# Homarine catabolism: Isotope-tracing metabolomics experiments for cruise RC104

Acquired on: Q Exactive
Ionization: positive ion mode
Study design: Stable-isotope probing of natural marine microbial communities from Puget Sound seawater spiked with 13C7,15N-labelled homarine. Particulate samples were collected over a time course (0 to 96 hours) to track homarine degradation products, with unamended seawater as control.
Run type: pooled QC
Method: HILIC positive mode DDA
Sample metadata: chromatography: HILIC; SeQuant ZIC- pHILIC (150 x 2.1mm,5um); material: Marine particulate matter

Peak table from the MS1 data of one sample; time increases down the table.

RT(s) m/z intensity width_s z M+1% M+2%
466 187.1077 9.4e3 11 - - -
468 176.1280 1.8e4 21 - - -
468 89.0795 1.2e4 10 - - -
468 231.1337 1.1e4 14 - - -
469 62.9824 3.7e4 130 - - -
469 192.1229 1.9e4 32 - - -
469 93.0218 1.5e4 8 - - -
469 183.1603 1.3e4 24 - - -
470 118.0722 4.3e4 13 - - -
470 118.1537 3.4e4 24 - - -
470 124.0040 2.8e4 16 - - -
470 118.1812 2.0e4 8 - - -
470 117.9910 1.7e4 12 - - -
471 118.0999 4.9e4 10 - - -
471 118.0694 4.1e4 20 - - -
471 205.1262 3.8e4 18 - - -
471 102.1281 3.4e4 27 - - -
472 122.5472 4.3e4 10 - - -
472 162.0760 3.2e4 24 - - -
472 60.0581 3.0e4 26 - - -
472 125.0447 2.9e4 10 - - -
474 235.1649 6.1e4 9 - - -
474 124.1001 4.2e4 20 - - -
474 84.0578 3.6e4 11 - - -
474 140.0681 3.6e4 13 - - -
474 384.4023 2.0e4 28 - - -
474 260.1505 2.0e4 95 - - -
474 202.9177 1.2e4 21 - - -
475 199.0925 3.4e4 12 - - -
475 102.0552 2.7e4 21 - - -
475 211.1075 2.2e4 61 - - -
476 183.0763 6.8e4 19 - - -
476 118.2056 5.4e4 16 - - -
476 165.0638 2.7e4 29 - - -
478 114.1109 6.8e4 144 - - -
478 178.1297 5.7e4 16 - - -
478 177.1425 5.0e4 13 - - -
478 233.1117 3.3e4 21 - - -
478 195.9742 2.4e4 12 - - -
478 215.0889 1.9e4 14 - - -
478 242.2224 1.9e4 15 - - -
478 236.1241 1.8e4 14 - - -
478 356.1909 1.7e4 15 - - -
478 208.0929 1.6e4 14 - - -
478 269.1070 1.4e4 18 - - -
479 161.0919 3.2e4 31 - - -
479 191.1106 1.9e4 134 - - -
479 107.0607 1.3e4 117 - - -
482 165.0635 2.0e4 8 - - -
482 275.0985 2.0e4 21 - - -
482 90.0667 1.9e4 8 - - -
482 141.1134 1.3e4 12 - - -
483 170.9697 2.9e4 21 - - -
483 229.9942 2.5e4 20 - - -
483 74.0606 1.7e4 38 - - -
483 98.0717 1.6e4 19 - - -
483 179.1622 1.2e4 54 - - -
484 268.1037 6.7e4 19 - - -
484 257.1526 5.6e4 122 - - -
484 203.1388 2.6e4 20 - - -
484 274.2737 2.0e4 7 - - -
484 118.1122 1.6e4 7 - - -
484 182.0811 1.5e4 16 - - -
484 271.0078 1.4e4 57 - - -
484 234.1851 1.4e4 8 - - -
484 193.1335 1.2e4 7 - - -
484 222.0238 1.1e4 5 - - -
484 188.1279 8.6e3 16 - - -
486 166.1073 3.9e4 13 - - -
486 206.0965 2.7e4 16 - - -
486 119.0604 2.3e4 15 - - -
486 256.1288 2.2e4 15 - - -
486 192.0616 1.8e4 32 - - -
486 111.0555 1.8e4 31 - - -
486 166.0497 1.7e4 77 - - -
486 213.0941 1.2e4 9 - - -
486 94.0529 8.8e3 28 - - -
486 226.1799 8.7e3 48 - - -
487 130.0499 3.4e4 23 - - -
487 165.0637 2.4e4 6 - - -
487 179.0538 2.1e4 8 - - -
487 112.0871 1.6e4 42 - - -
487 126.0774 1.2e4 38 - - -
487 222.1123 8.6e3 44 - - -
489 96.0448 1.9e4 17 - - -
489 175.1229 1.5e4 26 - - -
489 82.0531 1.5e4 54 - - -
489 436.3416 1.2e4 66 - - -
489 234.0721 1.2e4 11 - - -
489 172.0966 1.1e4 61 - - -
489 93.0218 7.9e3 19 - - -
489 112.0997 7.8e3 14 - - -
490 164.0567 3.2e4 16 - - -
490 231.1337 2.8e4 21 - - -
490 291.0695 2.4e4 11 - - -
490 269.9739 1.8e4 17 - - -
490 215.0888 1.1e4 16 - - -
490 115.0949 7.7e3 19 - - -
491 269.0877 7.0e4 16 1 15 -
491 314.1454 3.8e4 16 - - -
491 133.0317 3.7e4 18 - - -
491 191.1388 2.7e4 23 - - -
491 148.0425 1.3e4 16 - - -
491 162.9843 1.3e4 103 - - -
491 258.1445 1.2e4 18 - - -
491 188.9575 9.4e3 8 - - -
493 103.0869 1.5e4 38 - - -
493 95.0495 1.3e4 15 - - -
493 145.0719 9.4e3 8 - - -
493 142.1226 8.9e3 26 - - -
493 229.1988 8.8e3 16 - - -
493 144.1382 8.1e3 30 - - -
494 172.1523 8.7e3 29 - - -
495 193.0203 7.9e3 12 - - -
497 84.0579 3.1e4 15 - - -
497 213.0942 1.1e4 9 - - -
497 152.0359 9.0e3 9 - - -
497 188.0916 8.5e3 11 - - -
497 65.0267 8.1e3 23 - - -
498 289.1754 1.1e4 20 - - -
498 117.1136 9.1e3 8 - - -
498 276.1550 7.9e3 16 - - -
499 141.0310 5.6e4 25 - - -
499 161.1001 2.6e4 16 - - -
499 189.1596 2.6e4 28 - - -
501 200.0420 1.3e4 48 - - -
501 151.0115 9.6e3 45 - - -
501 88.1125 9.1e3 49 - - -
502 208.0929 8.8e3 41 - - -
502 143.0550 8.2e3 25 - - -
502 151.0963 8.0e3 18 - - -
503 160.1079 3.2e4 21 - - -
503 299.1597 2.0e4 27 - - -
505 139.0519 6.2e4 14 1 12 -
505 195.0878 1.7e4 57 - - -
505 137.6361 1.6e4 15 - - -
505 138.4754 1.6e4 15 - - -
505 196.1079 1.1e4 22 - - -
505 259.0079 9.8e3 18 - - -
505 122.9699 9.5e3 29 - - -
505 165.1385 8.3e3 26 - - -
505 201.0248 8.1e3 11 - - -
506 133.0760 1.3e4 15 - - -
506 117.0660 9.5e3 37 - - -
506 109.0763 9.3e3 34 - - -
506 131.0815 9.3e3 39 - - -
506 215.0880 8.3e3 14 - - -
506 182.1174 7.9e3 19 - - -
508 89.0714 1.2e4 91 - - -
508 144.9273 1.1e4 52 - - -
508 199.1048 1.1e4 14 - - -
508 158.0963 1.0e4 19 - - -
508 418.9515 8.8e3 36 - - -
508 164.0335 8.1e3 11 - - -
509 275.0906 3.7e4 109 - - -
509 159.0915 1.9e4 25 - - -
509 157.0283 1.9e4 116 - - -
509 512.2235 1.7e4 22 - - -
509 226.1034 1.3e4 60 - - -
509 208.1000 1.3e4 21 - - -
509 348.1416 9.1e3 23 - - -
510 176.1279 4.9e4 19 - - -
510 205.0970 3.5e4 26 - - -
510 165.0638 3.3e4 27 - - -
510 125.1073 2.7e4 89 - - -
510 188.0704 2.5e4 25 - - -
510 137.9801 1.4e4 42 - - -
510 174.1236 9.9e3 18 - - -
510 265.0493 9.0e3 40 - - -
510 266.0833 8.5e3 31 - - -
512 84.0579 4.0e4 11 - - -
512 492.3231 1.1e4 42 - - -
512 110.0603 9.3e3 17 - - -
512 181.0476 8.0e3 26 - - -
513 187.1075 1.4e4 61 - - -
513 121.9732 8.1e3 25 - - -
514 110.0715 1.5e4 127 - - -
514 113.0478 1.0e4 18 - - -
514 206.0249 9.9e3 47 - - -
514 112.0759 9.4e3 37 - - -
514 103.9558 7.8e3 33 - - -
516 136.0617 5.2e4 5 - - -
516 156.9905 5.1e4 112 - - -
516 168.0253 3.4e4 10 - - -
516 158.9859 2.8e4 44 - - -
516 161.0959 2.4e4 40 - - -
516 230.2476 2.2e4 23 - - -
516 99.0920 2.0e4 8 - - -
516 91.0547 2.0e4 7 - - -
516 195.1221 1.3e4 45 - - -
516 154.0861 1.2e4 31 - - -
516 143.0663 1.2e4 22 - - -
516 336.3255 1.2e4 60 - - -
516 157.1698 1.0e4 29 - - -
516 186.0759 1.0e4 32 - - -
516 217.1069 1.0e4 14 - - -
516 148.0391 1.0e4 42 - - -
516 273.1263 8.7e3 15 - - -
516 332.1852 8.4e3 11 - - -
517 317.1339 3.0e4 18 - - -
517 222.0239 1.2e4 41 - - -
517 266.0744 1.2e4 10 - - -
517 172.1330 9.2e3 38 - - -
517 288.2895 8.7e3 8 - - -
519 225.0204 5.3e4 45 - - -
519 204.0865 2.3e4 32 - - -
519 95.0495 1.7e4 23 - - -
519 222.0970 1.5e4 15 - - -
519 290.2685 1.3e4 52 - - -
519 175.1157 1.0e4 18 - - -
520 158.1650 4.5e4 119 - - -
520 241.0186 2.6e4 40 - - -
520 239.9846 1.9e4 51 - - -
520 185.0919 1.6e4 34 - - -
520 142.6396 1.2e4 15 - - -
520 199.0058 1.2e4 30 - - -
520 143.5249 1.1e4 14 - - -
520 523.8951 1.0e4 29 - - -
520 140.0153 7.9e3 13 - - -
521 144.0784 6.4e4 14 - - -
521 180.1243 5.2e4 21 - - -
521 163.0327 4.9e4 108 - - -
521 100.0396 3.2e4 25 - - -
521 137.9837 2.4e4 52 - - -
521 231.9827 2.3e4 27 - - -
521 155.9817 2.2e4 38 - - -
521 161.9987 1.6e4 50 - - -
521 201.0388 1.4e4 49 - - -
521 270.1478 1.1e4 56 - - -
521 169.0970 9.3e3 12 - - -
521 130.9665 9.0e3 41 - - -
521 237.1959 8.8e3 28 - - -
521 253.9646 8.6e3 42 - - -
521 307.9560 8.4e3 40 - - -
523 318.1117 4.7e4 135 1 14 -
523 163.0978 3.6e4 15 - - -
523 219.9891 2.4e4 45 - - -
523 245.9683 9.2e3 50 - - -
523 304.9927 8.8e3 26 - - -
524 158.0811 4.7e4 22 1 13 -
524 221.0231 3.9e4 53 - - -
524 267.9761 2.4e4 45 - - -
524 238.9878 2.1e4 38 - - -
524 222.9524 1.1e4 41 - - -
524 179.1043 1.0e4 18 - - -
524 82.0657 9.1e3 24 - - -
524 159.0650 8.7e3 8 - - -
524 244.2632 8.2e3 33 - - -
526 237.9871 4.8e4 40 - - -
526 84.0579 3.2e4 11 - - -
526 176.1046 2.9e4 16 - - -
526 159.1572 2.7e4 34 - - -
526 314.9974 2.7e4 55 - - -
526 223.0207 1.6e4 36 - - -
526 158.0148 1.3e4 32 - - -
526 206.1385 1.3e4 20 - - -
526 226.0212 1.3e4 43 - - -
526 179.1210 1.2e4 17 - - -
526 88.0398 8.7e3 11 - - -
526 151.0963 8.1e3 14 - - -
527 221.0840 5.1e4 18 - - -
527 269.0101 2.8e4 48 - - -
527 223.9864 2.8e4 44 - - -
527 170.1174 2.8e4 18 - - -
527 471.3535 2.0e4 24 - - -
527 303.9586 1.5e4 18 - - -
527 180.1180 1.4e4 21 - - -
527 256.2631 1.4e4 132 - - -
527 289.9580 1.2e4 23 - - -
527 84.0813 1.2e4 42 - - -
527 244.9343 1.2e4 37 - - -
527 121.0397 1.1e4 22 - - -
527 141.1385 1.1e4 116 - - -
527 144.0654 1.1e4 40 - - -
527 198.0090 1.0e4 38 - - -
527 198.1120 1.0e4 27 - - -
527 133.0971 9.1e3 34 - - -
527 154.0610 8.9e3 14 - - -
527 197.1283 8.9e3 27 - - -
527 355.3675 8.6e3 11 - - -
527 63.0641 8.2e3 29 - - -
527 165.0303 8.0e3 42 - - -
529 174.0385 5.5e4 14 - - -
529 239.0211 5.2e4 44 - - -
529 176.0916 4.8e4 19 - - -
529 165.0638 4.1e4 16 - - -
529 185.0770 2.1e4 54 - - -
529 267.1547 1.4e4 30 - - -
529 373.2328 1.3e4 37 - - -
529 284.9876 1.3e4 44 - - -
529 259.0078 1.2e4 18 - - -
529 236.9530 1.1e4 38 - - -
529 166.0733 9.7e3 34 - - -
529 328.9775 9.6e3 42 - - -
529 164.0337 8.9e3 15 - - -
530 110.0351 1.9e4 11 - - -
530 256.0788 1.7e4 15 - - -
530 196.0802 1.1e4 53 - - -
530 414.9801 1.0e4 19 - - -
531 102.0917 4.5e4 27 - - -
531 153.0406 2.2e4 15 - - -
531 265.1377 1.9e4 15 - - -
531 227.0179 1.5e4 52 - - -
531 104.0372 1.2e4 94 - - -
531 213.0942 1.2e4 21 - - -
531 228.0798 1.1e4 15 - - -
531 216.0954 1.1e4 16 - - -
531 240.9979 1.0e4 43 - - -
531 104.1073 8.8e3 11 - - -
532 199.0412 4.5e4 47 - - -
532 135.0301 3.3e4 15 - - -
532 84.0578 3.1e4 8 - - -
532 240.0218 2.0e4 37 - - -
532 182.0783 1.3e4 7 - - -
532 163.1094 1.1e4 15 - - -
532 172.1523 9.2e3 18 - - -
532 340.1225 8.4e3 16 - - -
534 437.9961 1.9e4 37 1 44 -
534 215.0885 1.3e4 15 - - -
534 199.1803 1.2e4 32 - - -
534 94.0529 1.1e4 67 - - -
535 237.1464 3.0e4 15 - - -
535 213.1266 1.3e4 7 - - -
535 188.1279 1.3e4 23 - - -
535 294.2018 1.2e4 18 - - -
535 240.1624 1.0e4 23 - - -
535 213.1249 9.8e3 14 - - -
536 224.9482 2.0e4 49 - - -
536 115.0600 1.5e4 9 - - -
536 241.1593 8.5e3 19 - - -
536 375.8792 8.2e3 7 - - -
539 179.0847 1.5e4 15 - - -
539 173.0920 1.2e4 28 - - -
539 117.0660 8.1e3 38 - - -
539 201.1960 7.9e3 27 - - -
541 122.0312 3.7e4 16 - - -
541 84.0579 2.8e4 17 - - -
541 124.8974 1.6e4 43 - - -
541 130.1056 9.3e3 15 - - -
541 147.9731 9.0e3 38 - - -
542 126.8953 2.2e4 40 - - -
542 171.0763 1.7e4 15 - - -
542 112.0997 1.2e4 42 - - -
542 213.0939 1.1e4 25 - - -
542 223.0963 1.1e4 121 - - -
542 238.0932 9.3e3 21 - - -
543 283.9062 6.8e4 38 - - -
543 165.0638 3.4e4 25 - - -
543 288.8616 2.6e4 47 - - -
543 339.8323 1.9e4 19 - - -
543 242.8797 1.3e4 34 - - -
543 248.9903 1.2e4 45 - - -
543 299.8837 1.2e4 16 - - -
543 311.9374 1.0e4 38 - - -
543 179.1622 8.7e3 38 - - -
543 237.1958 7.8e3 31 - - -
544 130.0498 3.5e4 20 - - -
544 186.0422 3.4e4 45 - - -
544 243.9577 3.3e4 47 - - -
544 341.8302 1.8e4 13 - - -
544 401.7521 1.2e4 8 - - -
544 315.1545 1.1e4 34 - - -
544 441.7402 1.1e4 13 - - -
544 427.7856 1.0e4 13 - - -
544 343.8280 9.5e3 14 - - -
544 344.7877 9.4e3 30 - - -
544 438.7828 9.2e3 8 - - -
544 149.9711 9.0e3 31 - - -
544 121.0886 8.7e3 22 - - -
546 186.9537 5.7e4 48 - - -
546 184.9558 5.6e4 50 - - -
546 285.9041 4.5e4 30 - - -
546 281.9083 3.1e4 30 - - -
546 397.7564 2.9e4 19 - - -
546 395.7584 2.0e4 16 - - -
546 399.7542 1.9e4 20 - - -
546 443.7382 1.5e4 11 - - -
546 290.8594 1.4e4 44 - - -
546 116.9846 1.4e4 15 - - -
546 425.7874 1.4e4 15 - - -
546 114.9867 1.3e4 14 - - -
546 246.9924 1.1e4 34 - - -
546 222.1334 1.0e4 37 - - -
546 346.7855 9.7e3 15 - - -
546 352.8471 9.1e3 40 - - -
546 310.8895 8.9e3 8 - - -
546 465.7277 8.3e3 7 - - -
547 241.9597 3.0e4 45 - - -
547 286.8636 1.3e4 45 - - -
547 104.1073 1.2e4 53 - - -
547 188.1644 1.1e4 19 - - -
547 445.7361 9.2e3 8 - - -
547 172.1523 8.5e3 36 - - -
547 173.1283 7.8e3 18 - - -
548 228.9838 1.8e4 44 - - -
548 95.0495 1.7e4 35 - - -
548 313.1430 1.0e4 47 - - -
548 263.0060 9.8e3 7 - - -
548 215.0888 9.2e3 8 - - -
550 228.1340 3.2e4 18 - - -
